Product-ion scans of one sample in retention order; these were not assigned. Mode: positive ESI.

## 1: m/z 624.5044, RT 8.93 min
624.502	100
622.426	18
558.769	16
376.279	16
103.084	13
402.341	12
290.228	11
559.501	10
304.270	10
543.358	10
621.923	9
175.155	9
353.237	9
608.671	9
334.234	8
560.725	8
171.125	8
362.331	8
338.230	7
173.150	7
248.910	7
334.266	7
621.458	7
329.335	6
483.234	6
352.283	6
444.797	6
205.197	6

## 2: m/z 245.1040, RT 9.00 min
245.102	100
124.092	26
213.110	14
175.996	12
219.127	7

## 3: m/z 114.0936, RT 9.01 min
114.094	100
87.062	19

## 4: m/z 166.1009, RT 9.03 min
166.097	100
124.085	32
80.950	19

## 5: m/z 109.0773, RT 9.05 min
109.077	100
85.761	4

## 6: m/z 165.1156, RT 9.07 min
124.090	100
106.064	61
138.029	57
125.095	56
124.108	48

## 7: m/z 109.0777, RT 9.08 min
109.076	100
98.340	5

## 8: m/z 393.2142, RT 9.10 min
226.947	100
158.965	76
190.906	54
391.240	39
241.919	29
223.905	28
90.980	24

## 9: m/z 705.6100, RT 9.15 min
101.098	100
386.311	71
642.430	68
348.203	67
611.551	65
284.812	64
362.851	64
685.223	60
243.120	58
489.324	58
586.671	58
591.145	55
687.853	55
587.409	55
703.488	55
463.763	54
308.296	52
703.568	52
249.160	49
336.108	49
659.433	48
679.401	48
644.643	45
596.768	44
419.228	43
573.446	42
311.283	42

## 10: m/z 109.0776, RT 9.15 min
109.076	100
109.097	12
109.202	8
109.369	5

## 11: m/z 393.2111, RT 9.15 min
393.212	100
226.950	37
90.981	24
226.979	23
346.802	22
101.058	20
259.007	18
158.965	17
227.199	15
340.858	13
259.083	11
322.848	10
326.204	9
284.353	6
287.833	4

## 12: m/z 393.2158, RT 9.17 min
90.976	100
226.952	100
108.986	64
158.967	62
256.878	48
272.092	42
371.974	19

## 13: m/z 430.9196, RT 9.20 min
226.951	100
90.977	40
429.319	35
173.095	32
387.235	28
258.901	23
401.109	23
429.109	21
278.908	19
429.358	19
295.945	17
322.858	16
387.829	15
302.825	6
429.240	5

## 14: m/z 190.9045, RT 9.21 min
151.061	100

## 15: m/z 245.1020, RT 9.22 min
245.101	100
124.090	22
185.890	14

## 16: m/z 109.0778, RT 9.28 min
109.076	100

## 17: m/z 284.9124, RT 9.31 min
240.922	100
90.980	30
283.281	29
218.934	17
216.925	13
267.198	13
241.826	6
242.032	5

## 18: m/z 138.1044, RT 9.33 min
138.108	100
123.070	15

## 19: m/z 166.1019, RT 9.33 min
166.101	100
124.085	23
82.946	16
85.079	14
147.093	13
125.090	12
137.970	10
126.088	9
148.082	4

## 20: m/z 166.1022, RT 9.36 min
166.100	100
125.079	22
129.965	21
137.093	19

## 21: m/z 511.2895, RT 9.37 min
142.938	100
511.283	27
469.379	10
160.972	9
302.861	8
158.962	8
160.948	8
144.928	7
373.977	7
242.917	7
378.997	7
343.769	7
470.847	7
362.979	7
320.785	6
505.252	6
345.016	6
344.939	5
428.816	5
509.423	5
184.886	5
420.821	4
451.961	4
252.860	4
492.965	4
340.840	3

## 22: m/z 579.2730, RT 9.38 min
164.921	100
142.942	29
158.959	15
229.087	13
284.906	12
210.939	11
308.906	11
241.904	11
289.132	11
182.924	10
400.840	10
531.278	10
383.829	9
477.809	9
284.857	9
238.905	8
521.415	7
284.848	7
166.916	7
245.215	7
248.247	5
395.392	4
476.475	3
165.078	3

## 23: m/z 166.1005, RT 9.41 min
166.099	100
124.094	18
83.065	18
110.095	17
107.048	15

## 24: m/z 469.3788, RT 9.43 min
469.379	100
342.764	28
420.809	28
173.160	23
320.142	21
467.333	19
399.177	17
361.428	17
426.821	17
423.794	16
422.794	16

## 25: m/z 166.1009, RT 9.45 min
166.105	100
124.087	87
125.073	30
80.957	15

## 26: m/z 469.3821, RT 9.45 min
469.380	100
362.832	18
185.886	15
402.809	14
467.358	14
422.799	14
305.223	13
287.191	13
270.971	13
320.855	12
226.962	10
322.829	10
467.385	8

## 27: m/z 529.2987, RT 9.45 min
142.939	100
511.282	39
243.139	37
353.797	25
513.275	23
526.978	21
459.132	21
226.965	21
529.292	21
106.966	20
392.928	20
512.283	19
290.977	18
158.961	17
188.905	17
526.461	17
482.772	15
461.788	14
480.744	14
527.406	12
402.846	10
448.880	8
158.911	7
527.274	6
241.162	3

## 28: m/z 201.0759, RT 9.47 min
201.073	100
184.115	14
195.994	7
132.986	7
161.968	7
184.889	5
184.981	5
132.967	5
157.001	5
135.005	4
179.982	3
90.979	3
176.974	2
116.966	2
161.995	1

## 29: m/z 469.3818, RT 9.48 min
287.177	100
287.195	90
217.109	83
422.783	81
467.370	78
225.224	74
365.826	70
239.147	64
294.949	56
333.235	49
353.806	46
400.809	44
352.876	42
346.806	35
99.091	9

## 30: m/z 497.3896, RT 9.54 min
226.953	100
158.966	59
497.384	42
134.020	20
478.897	18
480.763	15
457.329	14
175.032	14
304.856	14
495.570	13
368.885	11
430.916	11
297.106	3

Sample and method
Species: Homo sapiens
Mass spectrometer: maXis
Preparation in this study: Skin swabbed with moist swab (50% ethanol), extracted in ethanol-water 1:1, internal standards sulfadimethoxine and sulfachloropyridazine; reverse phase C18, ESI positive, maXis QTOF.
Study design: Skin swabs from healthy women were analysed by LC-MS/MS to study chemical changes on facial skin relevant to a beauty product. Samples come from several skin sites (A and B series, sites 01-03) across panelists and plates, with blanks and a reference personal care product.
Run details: extract: ethanol-water 1:1; material: facial skin swab; clinical group: healthy; method: C18 reverse phase, ESI positive, maXis
Dataset: Shiseido skin samples
Tags: skin, beauty products
Repository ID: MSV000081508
